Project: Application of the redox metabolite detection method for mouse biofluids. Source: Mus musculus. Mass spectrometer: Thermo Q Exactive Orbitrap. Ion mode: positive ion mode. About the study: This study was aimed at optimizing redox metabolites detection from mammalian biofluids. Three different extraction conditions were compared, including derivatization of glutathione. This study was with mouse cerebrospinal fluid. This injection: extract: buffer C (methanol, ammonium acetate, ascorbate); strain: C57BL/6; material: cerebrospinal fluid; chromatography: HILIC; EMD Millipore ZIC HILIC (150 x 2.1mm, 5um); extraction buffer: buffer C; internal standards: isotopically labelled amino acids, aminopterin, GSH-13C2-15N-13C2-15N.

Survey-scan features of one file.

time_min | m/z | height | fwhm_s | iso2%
20.26 | 562.768 | 3.5e4 | 18 | -
20.26 | 584.757 | 3.5e4 | 14 | -
20.26 | 252.889 | 2.8e4 | 29 | -
20.26 | 145.122 | 2.0e4 | 30 | -
20.28 | 372.829 | 8.6e4 | 29 | -
20.28 | 139.018 | 5.2e4 | 33 | -
20.28 | 518.786 | 3.5e4 | 11 | -
20.28 | 284.920 | 3.4e4 | 24 | -
20.28 | 262.911 | 1.7e4 | 6 | -
20.31 | 430.822 | 3.9e4 | 15 | -
20.31 | 166.107 | 2.0e4 | 8 | -
20.31 | 183.149 | 2.0e4 | 35 | -
20.31 | 288.888 | 2.0e4 | 18 | -
20.31 | 107.085 | 1.8e4 | 11 | -
20.31 | 476.198 | 1.7e4 | 17 | -
20.33 | 222.917 | 3.4e4 | 39 | -
20.33 | 456.812 | 2.5e4 | 20 | -
20.33 | 404.824 | 2.3e4 | 23 | -
20.33 | 308.855 | 2.3e4 | 33 | -
20.33 | 258.888 | 1.8e4 | 17 | -
20.36 | 284.867 | 5.7e4 | 44 | -
20.36 | 759.219 | 3.4e4 | 29 | -
20.36 | 494.767 | 2.9e4 | 21 | -
20.36 | 500.869 | 2.3e4 | 27 | -
20.36 | 152.071 | 1.8e4 | 20 | -
20.36 | 600.732 | 1.7e4 | 9 | -
20.38 | 146.925 | 1.2e5 | 42 | -
20.38 | 196.938 | 5.5e4 | 36 | -
20.38 | 268.863 | 3.6e4 | 26 | -
20.38 | 446.797 | 2.2e4 | 24 | -
20.38 | 539.163 | 1.7e4 | 14 | -
20.41 | 434.830 | 2.4e4 | 33 | -
20.41 | 578.741 | 2.1e4 | 17 | -
20.41 | 187.096 | 1.8e4 | 15 | -
20.43 | 350.847 | 3.6e4 | 33 | -
20.43 | 406.804 | 2.4e4 | 35 | -
20.43 | 202.892 | 2.2e4 | 30 | -
20.43 | 760.217 | 2.1e4 | 24 | -
20.46 | 300.841 | 4.1e4 | 32 | -
20.46 | 428.795 | 3.7e4 | 23 | -
20.46 | 550.217 | 2.5e4 | 44 | -
20.46 | 251.070 | 2.3e4 | 29 | -
20.46 | 251.054 | 1.7e4 | 35 | -
20.48 | 78.956 | 7.4e4 | 38 | -
20.48 | 156.945 | 6.5e4 | 33 | -
20.48 | 145.931 | 2.8e4 | 38 | -
20.48 | 366.821 | 1.8e4 | 26 | -
20.51 | 282.839 | 9.5e4 | 24 | -
20.51 | 94.930 | 7.0e4 | 23 | -
20.51 | 234.923 | 6.7e4 | 30 | -
20.51 | 322.831 | 6.5e4 | 29 | -
20.51 | 388.803 | 5.6e4 | 24 | -
20.51 | 340.833 | 3.4e4 | 35 | -
20.51 | 98.984 | 3.2e4 | 14 | -
20.51 | 354.826 | 2.1e4 | 21 | -
20.51 | 510.741 | 2.0e4 | 15 | -
20.51 | 327.077 | 1.9e4 | 15 | -
20.51 | 227.200 | 1.8e4 | 24 | -
20.53 | 234.869 | 4.4e4 | 32 | -
20.53 | 394.845 | 3.3e4 | 26 | -
20.53 | 199.133 | 1.9e4 | 11 | -
20.53 | 398.817 | 1.9e4 | 27 | -
20.53 | 356.807 | 1.8e4 | 17 | -
20.53 | 234.134 | 1.7e4 | 35 | -
20.56 | 162.899 | 1.1e5 | 30 | -
20.56 | 216.868 | 4.8e4 | 18 | -
20.56 | 178.873 | 4.4e4 | 14 | -
20.56 | 284.837 | 2.3e4 | 23 | -
20.56 | 316.870 | 2.2e4 | 35 | -
20.56 | 194.877 | 2.2e4 | 24 | -
20.56 | 512.767 | 1.6e4 | 20 | -
20.58 | 338.805 | 2.4e4 | 18 | -
20.58 | 238.891 | 2.2e4 | 24 | -
20.58 | 137.060 | 1.9e4 | 23 | -
20.58 | 404.777 | 1.8e4 | 18 | -
20.61 | 422.779 | 2.5e4 | 17 | -
20.61 | 298.813 | 2.4e4 | 17 | -
20.63 | 242.910 | 2.5e4 | 33 | -
20.63 | 144.043 | 1.8e4 | 21 | -
20.66 | 332.161 | 4.1e4 | 47 | -
20.66 | 328.873 | 2.4e4 | 24 | -
20.66 | 454.813 | 1.9e4 | 18 | -
20.66 | 252.048 | 1.8e4 | 23 | -
20.66 | 158.081 | 1.7e4 | 12 | -
20.71 | 167.143 | 2.0e4 | 15 | -
20.74 | 202.917 | 4.7e4 | 33 | -
20.74 | 98.984 | 3.8e4 | 8 | -
20.74 | 225.196 | 2.0e4 | 12 | -
20.81 | 114.111 | 2.2e4 | 35 | -
20.81 | 124.112 | 1.8e4 | 20 | -
20.86 | 356.889 | 1.8e4 | 33 | -
